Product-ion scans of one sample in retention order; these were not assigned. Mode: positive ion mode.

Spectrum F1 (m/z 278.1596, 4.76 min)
260.162,40
259.137,23
222.121,100
192.216,21
192.160,24
165.081,28
149.060,21
91.941,19

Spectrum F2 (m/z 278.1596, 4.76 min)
261.209,37
260.165,100
246.166,7
243.220,21
236.220,5
222.120,14
221.165,6
218.179,16
215.148,30
206.162,8
204.188,21
192.220,11
181.189,7
143.169,6

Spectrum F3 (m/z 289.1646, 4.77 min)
272.077,12
271.187,100
261.206,11
253.226,10
247.157,4
243.233,11
231.170,5
229.185,6
215.209,6
175.085,4
163.211,5
161.178,4
149.170,4
145.172,8

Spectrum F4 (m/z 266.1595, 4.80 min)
251.204,7
249.148,34
248.206,100
234.165,5
231.195,7
225.219,4
224.283,5
220.224,6
209.099,8
208.162,10
206.178,7
178.169,5
149.145,5
127.042,4

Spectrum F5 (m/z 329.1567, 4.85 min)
312.268,6
311.186,26
269.160,10
255.091,100
252.998,29
250.971,15
239.199,9
211.215,6
197.105,41
195.081,22
183.016,32
181.150,20
137.023,27
123.008,12

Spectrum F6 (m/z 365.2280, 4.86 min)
348.301,40
347.241,100
346.317,6
320.227,38
308.265,29
307.185,20
305.164,22
293.233,8
292.154,6
281.270,6
249.196,8
233.120,6
138.101,18
123.122,6

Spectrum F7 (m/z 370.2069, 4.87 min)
353.162,100
352.369,19
265.084,24
221.068,8
177.099,20
133.060,11
89.026,7

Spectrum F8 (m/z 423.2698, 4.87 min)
378.266,100
377.263,36
138.128,3

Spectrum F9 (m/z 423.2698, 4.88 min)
423.269,4
406.345,4
405.270,19
378.263,100
377.271,47
376.175,3
366.296,3
365.235,4
363.318,4
347.223,5

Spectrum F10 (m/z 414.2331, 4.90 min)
398.057,3
397.226,100
396.335,23
369.309,4
356.315,3
353.314,4
309.182,16
265.240,5
221.120,16
177.157,8
133.036,15
89.118,4

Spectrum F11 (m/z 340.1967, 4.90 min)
322.201,100
154.122,59
146.026,28
140.919,36
140.144,77
123.079,37

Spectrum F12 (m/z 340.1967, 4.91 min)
325.324,7
323.247,33
322.208,100
308.288,14
305.332,17
304.308,12
287.230,6
283.314,6
226.200,8
210.263,7
196.228,7
171.185,7
154.202,8
140.183,12

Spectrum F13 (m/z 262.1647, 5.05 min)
246.131,24
244.169,42
244.144,45
244.129,41
230.118,100
216.148,40
204.102,25
202.121,43
188.105,19
177.091,19
150.062,28
149.060,67
130.114,15
123.080,21

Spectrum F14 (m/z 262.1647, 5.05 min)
245.145,100
244.086,80
234.262,13
227.124,76
226.213,13
217.242,33
206.184,12
204.174,13
188.194,15
185.153,17
149.094,18
139.146,17
127.036,37
113.055,18

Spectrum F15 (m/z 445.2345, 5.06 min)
445.241,100
371.205,34
313.163,28
311.183,12
255.121,9
253.141,44
239.126,17
237.147,11
195.100,44
183.063,14
181.084,31
139.073,7
137.058,8
123.042,8

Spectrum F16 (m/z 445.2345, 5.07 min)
429.172,11
427.278,18
385.229,26
371.190,100
313.173,44
311.177,32
255.194,14
253.108,61
239.130,9
237.141,11
197.129,10
195.067,73
181.075,30
137.042,18

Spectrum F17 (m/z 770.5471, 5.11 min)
753.632,100
752.836,51
741.809,17
740.972,37
735.431,17
730.447,14
681.687,20
656.817,19
637.354,15
629.543,18
494.681,17
395.367,73
394.253,17
376.110,17

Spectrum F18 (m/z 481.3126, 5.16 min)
472.903,11
464.299,100
463.300,81
462.458,15
423.234,53
421.268,17
407.259,11
405.161,85
387.142,51
369.210,48
353.272,12
181.094,12
157.018,30
123.070,15

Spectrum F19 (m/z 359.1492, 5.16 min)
303.190,42
302.186,100
91.054,6

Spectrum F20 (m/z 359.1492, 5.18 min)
342.215,5
341.187,38
303.224,75
302.212,100
271.178,7
267.104,44
251.108,93
249.084,29
231.138,7
219.212,7
145.014,16
127.043,25
105.097,5
91.101,22

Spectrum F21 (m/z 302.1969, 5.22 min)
285.131,16
284.118,10
275.163,100
267.149,7
228.226,5
218.128,6

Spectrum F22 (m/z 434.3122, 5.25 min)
426.150,7
417.196,42
416.313,54
415.431,8
399.263,10
389.240,40
388.165,15
376.245,100
371.311,9
360.063,8
358.891,7
333.233,8
169.216,8
123.146,8

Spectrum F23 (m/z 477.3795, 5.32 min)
460.345,9
459.291,15
447.243,4
419.308,4
403.159,9
378.279,5
377.268,16
376.243,23
329.125,5
270.981,5
269.069,5
255.087,5
209.054,3
102.103,100

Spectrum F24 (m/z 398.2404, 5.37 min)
381.205,49
380.252,100
379.298,11
366.397,10
364.344,8
363.200,13
353.332,8
351.414,22
340.330,9
338.385,8
310.268,8
297.238,15
284.180,6
268.278,7

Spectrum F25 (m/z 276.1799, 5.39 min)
259.141,100
258.254,24
248.268,3
244.163,5
241.196,13
240.207,4
230.112,4
220.106,11
219.232,3
218.160,3
171.074,5
131.095,11

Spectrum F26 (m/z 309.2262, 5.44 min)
291.177,100
273.230,16
263.171,25
253.152,13
251.177,56
249.189,10
233.142,40
221.102,13
207.067,9
195.105,9
193.108,33
175.105,100
117.072,83
59.045,15

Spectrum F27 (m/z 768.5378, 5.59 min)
752.516,9
751.592,35
750.284,16
708.762,4
662.591,3
652.225,4
594.602,4
563.318,5
489.503,4
393.324,100
392.168,55
376.288,29
375.302,10
374.261,4

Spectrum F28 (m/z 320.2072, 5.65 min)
303.179,100
302.323,34
285.158,33
267.181,4
245.063,25
227.215,12
195.101,5
185.109,16
167.108,6
127.068,12
123.028,9
113.080,9
99.123,5
97.094,9

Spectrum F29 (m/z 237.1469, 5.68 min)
219.160,100
209.109,12
201.123,6
195.136,6
193.111,4
191.205,5
181.131,4
179.111,16
177.097,6
167.047,48
163.209,5
123.101,4
121.072,6
115.055,11

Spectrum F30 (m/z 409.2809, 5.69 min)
392.280,100
391.279,71
377.244,6
364.273,6
352.288,8
351.282,12
349.331,11
336.194,7
335.198,9
333.277,9
309.211,8
293.268,17
292.229,11
277.171,6

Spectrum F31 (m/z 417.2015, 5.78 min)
400.236,46
399.340,100
387.212,27
385.218,19
381.279,11
372.307,15
360.369,17
359.320,15
357.353,22
347.104,16
343.162,14
329.265,44
255.153,15
227.267,12

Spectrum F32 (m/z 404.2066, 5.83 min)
387.170,100
386.293,13
376.328,4
369.285,5
359.105,39
341.107,6

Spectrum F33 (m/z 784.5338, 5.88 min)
767.535,31
766.564,19
755.117,7
754.344,10
752.309,5
748.643,4
721.012,6
697.520,6
482.420,4
409.235,100
398.279,12
393.342,13
376.314,5
373.319,5

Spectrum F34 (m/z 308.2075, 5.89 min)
291.216,33
290.185,79
276.175,6
273.171,9
272.215,8
262.225,5
252.194,7
250.163,7
248.250,5
225.192,15
224.160,48
207.150,100
168.198,3

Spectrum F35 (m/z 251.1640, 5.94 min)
251.162,63
233.153,23
233.117,14
205.123,18
191.143,23
187.148,16
151.073,17
149.060,100
147.117,17
135.081,16
123.080,54
121.101,14
119.049,14
113.060,14

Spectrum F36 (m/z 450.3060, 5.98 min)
433.258,100
432.387,20
392.299,19
387.249,3
377.253,15
376.275,7
123.079,4

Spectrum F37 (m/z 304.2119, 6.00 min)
288.219,5
287.162,100
277.164,5
269.181,13
259.147,12
247.290,4
245.153,9
241.128,4
233.186,4
227.128,4
217.096,4
209.148,4
183.192,3
149.105,4

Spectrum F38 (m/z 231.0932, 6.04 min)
214.119,19
213.115,87
203.136,100
189.128,49
187.081,15
185.172,14
175.075,99
173.221,24
171.220,15
161.142,22
149.130,29
135.153,30
109.104,22
85.092,16

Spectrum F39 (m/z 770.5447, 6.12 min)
753.621,75
752.440,58
740.685,16
739.440,9
738.264,13
735.602,17
734.424,9
717.583,9
694.681,10
398.319,14
395.409,100
394.421,68
393.336,49
375.922,12

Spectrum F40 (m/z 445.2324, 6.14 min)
429.063,53
428.217,50
427.274,87
426.282,25
387.248,33
385.257,100
371.238,73
329.139,64
313.168,57
295.163,28
269.179,27
255.146,54
239.171,23
195.107,28

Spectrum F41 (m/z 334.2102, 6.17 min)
317.254,17
316.256,100
306.241,6
299.168,5
292.326,4
260.235,6
251.212,18
250.203,23
171.091,5
169.168,4
123.132,5
115.150,8
113.087,8
101.101,5

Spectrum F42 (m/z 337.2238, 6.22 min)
320.229,77
319.235,100
301.333,11
292.224,22
291.187,8
279.252,9
277.286,9
267.236,4
253.199,4
221.115,4
203.175,6
179.180,5
137.136,5
123.163,4

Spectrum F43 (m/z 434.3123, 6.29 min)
417.300,22
416.280,34
402.278,7
399.286,19
398.407,5
389.263,18
388.310,4
383.303,5
376.242,100
371.338,4
306.141,3
302.245,4
157.135,4
99.133,5

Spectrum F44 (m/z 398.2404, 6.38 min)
381.240,52
380.256,100
379.314,11
363.344,11
352.227,10
340.294,13
338.333,13
335.262,11
321.261,8
297.236,16
284.287,13
283.068,7
255.224,10
224.229,10

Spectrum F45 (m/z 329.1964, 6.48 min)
255.121,6
252.998,4
176.989,15
174.992,30
149.060,4
123.117,3
102.091,7
98.984,100

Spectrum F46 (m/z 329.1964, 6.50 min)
312.258,8
311.146,38
287.141,5
283.226,4
271.311,6
269.185,7
255.126,8
252.970,100
250.960,48
217.134,4
213.185,4
207.178,4
176.941,6
175.002,14

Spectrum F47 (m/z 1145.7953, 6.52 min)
1128.746,100
1127.814,17
1119.642,50
1111.843,20
1109.909,16
1108.657,15
1102.834,63
1059.432,17
1013.799,16
1005.817,12
954.669,12
873.553,26
807.378,20
531.776,19

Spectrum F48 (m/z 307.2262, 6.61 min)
307.225,82
289.216,100
289.179,13
271.206,70
263.201,12
243.211,17
233.152,15
231.175,21
229.196,19
149.060,21
137.096,12
123.117,14
123.081,14
109.101,19

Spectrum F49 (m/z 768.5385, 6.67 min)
751.613,58
750.521,19
743.317,4
568.346,6
393.375,100
392.256,67
391.350,5
385.392,4
377.377,19
376.320,37
375.295,12
311.346,4
293.159,9
292.190,7

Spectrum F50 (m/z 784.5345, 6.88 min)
775.617,7
767.579,34
766.592,17
754.907,31
749.566,10
748.486,10
724.555,8
599.726,6
409.283,100
408.354,40
407.434,13
398.133,6
393.291,11
377.322,8

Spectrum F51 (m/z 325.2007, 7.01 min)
308.172,8
307.238,100
306.202,5
293.167,10
289.191,12
279.140,21
267.168,21
265.193,7
251.138,6
243.074,5
179.203,6
138.106,5
137.078,8
123.078,8

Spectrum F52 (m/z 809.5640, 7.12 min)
800.751,29
793.414,29
792.399,60
791.475,46
779.600,23
750.712,17
749.570,20
649.430,19
610.485,20
434.303,100
433.365,30
400.194,19
398.401,39
376.294,24

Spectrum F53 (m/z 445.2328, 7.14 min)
436.824,22
429.143,49
428.256,81
427.250,100
426.346,22
410.275,26
409.382,17
387.313,28
385.322,44
377.265,19
371.302,17
313.077,21
289.269,15
269.187,21

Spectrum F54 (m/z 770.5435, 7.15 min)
762.295,16
761.417,11
753.549,53
752.556,33
741.002,13
740.053,9
735.608,18
712.743,9
398.268,8
395.312,100
394.433,33
393.397,15
379.265,16
377.360,14

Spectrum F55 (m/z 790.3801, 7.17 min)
605.550,100
415.240,6
414.237,6
399.245,13
398.242,13
352.284,4
341.304,3
339.290,4
267.268,4
265.253,9
109.101,4
95.085,9

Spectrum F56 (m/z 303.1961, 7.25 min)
285.185,5
276.179,88
275.176,100
271.170,7
269.154,5
258.125,15
228.114,4
219.133,4
218.130,11

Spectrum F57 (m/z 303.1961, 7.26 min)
286.179,8
285.183,70
284.221,5
276.153,67
275.156,100
271.158,26
269.159,22
258.107,20
257.198,9
247.078,5
243.160,7
229.118,11
228.094,7
218.195,6

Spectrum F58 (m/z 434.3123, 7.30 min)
417.373,14
416.372,54
402.359,7
392.299,11
389.260,52
388.332,14
387.300,4
383.189,4
376.338,100
350.361,7
348.381,4
249.270,5
234.259,3
157.169,4

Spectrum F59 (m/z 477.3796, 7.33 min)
460.319,7
459.370,11
421.266,3
376.323,12
209.168,6
102.095,100

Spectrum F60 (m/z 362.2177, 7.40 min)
345.138,100
344.142,76
306.301,16
305.285,8
302.321,12
292.267,15
279.186,8
157.077,8
123.137,13
113.103,14
111.082,7
101.106,9
99.088,21
97.058,14

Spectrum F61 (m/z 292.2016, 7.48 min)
275.264,46
274.197,100
273.226,10
264.280,11
236.196,9
235.181,6
232.232,9
221.212,11
218.212,12
210.124,24
209.156,82
169.169,8
149.169,6
131.126,9

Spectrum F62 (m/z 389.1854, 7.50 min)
371.298,26
333.183,15
332.192,6
283.152,35
282.125,25
267.225,8
266.112,7
265.180,14
264.090,8
128.038,9
127.092,11
107.098,16
106.080,58
105.078,100

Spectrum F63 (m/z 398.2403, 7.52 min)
381.273,62
380.286,100
379.321,13
366.292,7
363.278,21
362.299,8
353.288,11
352.243,11
351.351,8
338.357,11
335.290,9
292.360,7
284.200,9
283.175,12

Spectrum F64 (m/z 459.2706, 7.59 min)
450.673,10
442.278,56
441.333,100
440.301,18
427.365,16
424.314,20
423.345,14
413.265,9
403.233,10
401.379,16
399.307,12
387.271,26
329.051,12
269.242,9

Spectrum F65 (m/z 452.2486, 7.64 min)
443.448,35
435.318,46
434.436,100
433.511,33
394.322,27
393.396,17
392.355,22
381.252,18
378.424,15
157.129,16
123.153,21
113.110,49
99.023,39
97.115,16

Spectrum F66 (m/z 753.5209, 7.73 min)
753.517,13
378.265,50
377.263,100
376.259,59
278.219,3
277.217,3
177.112,4
168.138,3
133.086,11

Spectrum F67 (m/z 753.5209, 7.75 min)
736.453,9
693.508,7
378.243,59
377.245,100
376.277,64

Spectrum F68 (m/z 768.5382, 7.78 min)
752.605,67
751.696,53
724.426,8
709.463,7
652.369,9
609.500,7
571.489,7
394.286,50
393.334,100
392.317,11
378.344,8
377.264,16
376.290,42
365.158,7

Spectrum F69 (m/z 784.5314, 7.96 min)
767.657,31
766.727,40
756.125,9
754.880,60
753.330,11
749.459,26
696.539,10
680.154,9
599.566,10
570.749,11
409.281,100
398.472,15
393.460,10
376.355,11

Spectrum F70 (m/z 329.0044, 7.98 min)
311.201,5
310.220,4
252.999,100
252.198,3
251.022,50
177.009,5
174.997,12

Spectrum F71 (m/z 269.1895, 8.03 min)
252.191,5
251.211,100
241.211,13
233.219,30
227.143,30
223.229,10
213.145,18
211.152,6
205.244,4
197.179,6
195.153,10
137.122,6
127.108,8
109.113,10

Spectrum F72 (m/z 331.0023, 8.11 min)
313.218,21
312.274,3
275.195,8
271.166,6
254.949,58
253.017,100
209.182,4
176.987,13
174.986,9
149.093,4
116.099,8

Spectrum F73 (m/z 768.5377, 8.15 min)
751.572,91
750.734,15
749.246,4
411.854,3
393.334,100
392.275,19
391.172,4
376.851,5
376.230,76
375.113,5

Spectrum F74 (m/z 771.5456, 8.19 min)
763.060,54
754.653,100
753.477,59
741.618,53
719.043,15
711.554,19
710.214,22
695.488,17
694.560,17
666.472,15
398.422,20
396.246,39
395.328,33
394.323,20

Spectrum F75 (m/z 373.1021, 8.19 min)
355.244,29
317.114,100
313.198,45
303.231,35
279.291,24
276.794,22
272.180,23
255.160,22
218.155,39
189.128,24
187.096,36
149.059,40
140.143,32
107.916,21

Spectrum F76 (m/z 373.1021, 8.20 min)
356.266,38
355.273,100
354.221,18
337.276,13
317.135,59
316.230,16
315.098,9
313.206,16
303.212,11
289.246,10
271.205,10
269.210,10
238.086,10
237.223,11

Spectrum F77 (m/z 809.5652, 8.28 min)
801.479,6
800.492,3
793.455,15
792.567,20
791.486,17
780.148,100
779.202,11
774.426,6
751.651,10
749.667,5
721.707,3
679.513,4
434.237,16
398.367,12

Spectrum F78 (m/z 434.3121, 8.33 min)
417.349,35
416.478,80
415.753,14
406.289,11
389.410,9
388.334,9
384.963,10
376.322,100
374.371,12
350.388,14
334.893,25
332.304,16
202.116,15
123.060,9

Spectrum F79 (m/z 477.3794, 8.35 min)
477.384,4
468.454,5
460.324,10
459.319,15
458.381,4
439.403,5
421.146,5
419.326,4
377.293,3
376.270,13
365.276,4
364.312,13
209.106,8
102.107,100

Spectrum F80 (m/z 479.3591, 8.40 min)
423.133,17
392.254,100
374.244,43
338.214,4
308.197,63
296.207,3
193.063,8
163.052,5
103.131,34
102.128,72

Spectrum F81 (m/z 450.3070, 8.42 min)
433.247,24
432.359,23
431.417,6
392.990,5
392.258,100
377.323,9
376.304,13

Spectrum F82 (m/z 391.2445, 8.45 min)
316.202,4
307.185,84
306.182,100
292.202,3
289.178,17
222.124,5

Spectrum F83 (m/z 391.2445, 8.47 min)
373.241,13
363.309,4
362.185,3
308.156,9
307.185,70
306.199,81
289.189,100
223.149,4

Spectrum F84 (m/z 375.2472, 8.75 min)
375.247,100
318.182,4
302.187,3
293.187,4
290.187,4

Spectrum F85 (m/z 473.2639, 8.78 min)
464.807,100
456.308,12
455.406,28
454.324,10
428.302,11
427.411,12
417.360,11
408.755,19
387.299,10
372.225,13
361.210,14
360.233,27
359.251,12
283.057,8

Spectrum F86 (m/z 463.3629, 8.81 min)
446.179,47
445.337,4
407.102,19
376.260,100
254.171,3
149.095,3
149.061,6
140.144,4
123.117,5
123.081,6
121.102,4
113.059,3
109.101,3
91.054,4

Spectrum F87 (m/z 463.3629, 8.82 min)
454.750,3
446.248,54
445.375,62
427.301,10
418.411,8
417.304,5
407.158,30
406.282,4
405.309,16
403.380,6
389.344,5
387.294,4
376.294,100
350.400,3

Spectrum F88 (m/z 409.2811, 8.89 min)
394.302,29
392.355,100
391.314,84
373.419,6
353.246,7
351.311,8
349.306,10
336.229,16
335.317,11
327.269,16
311.303,7
309.342,7
293.315,9
255.245,6

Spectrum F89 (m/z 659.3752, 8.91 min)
650.927,34
642.463,64
641.494,100
627.311,20
623.403,13
601.430,32
599.490,19
585.416,17
547.270,67
543.340,14
520.539,21
433.350,14
353.261,15
284.294,15

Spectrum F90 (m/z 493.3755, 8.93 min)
102.128,100

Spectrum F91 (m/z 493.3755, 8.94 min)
484.796,12
476.360,23
475.366,63
474.575,6
457.374,6
448.345,7
447.367,6
435.236,9
433.326,11
393.358,5
392.257,100
381.273,5
380.300,6
102.099,85

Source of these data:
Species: Homo sapiens
Acquired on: LTQ Orbitrap Velos
Study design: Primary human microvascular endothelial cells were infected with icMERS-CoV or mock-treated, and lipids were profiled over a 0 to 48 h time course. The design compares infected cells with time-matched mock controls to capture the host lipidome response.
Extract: MPLEx chloroform phase (lipids)
Method: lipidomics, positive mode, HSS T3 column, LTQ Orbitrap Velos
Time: 36 h
Treatment: icMERS-CoV infection
Material: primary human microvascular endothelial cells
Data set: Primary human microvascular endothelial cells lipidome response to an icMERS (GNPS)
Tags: omics, lipidomics, MERS-CoV
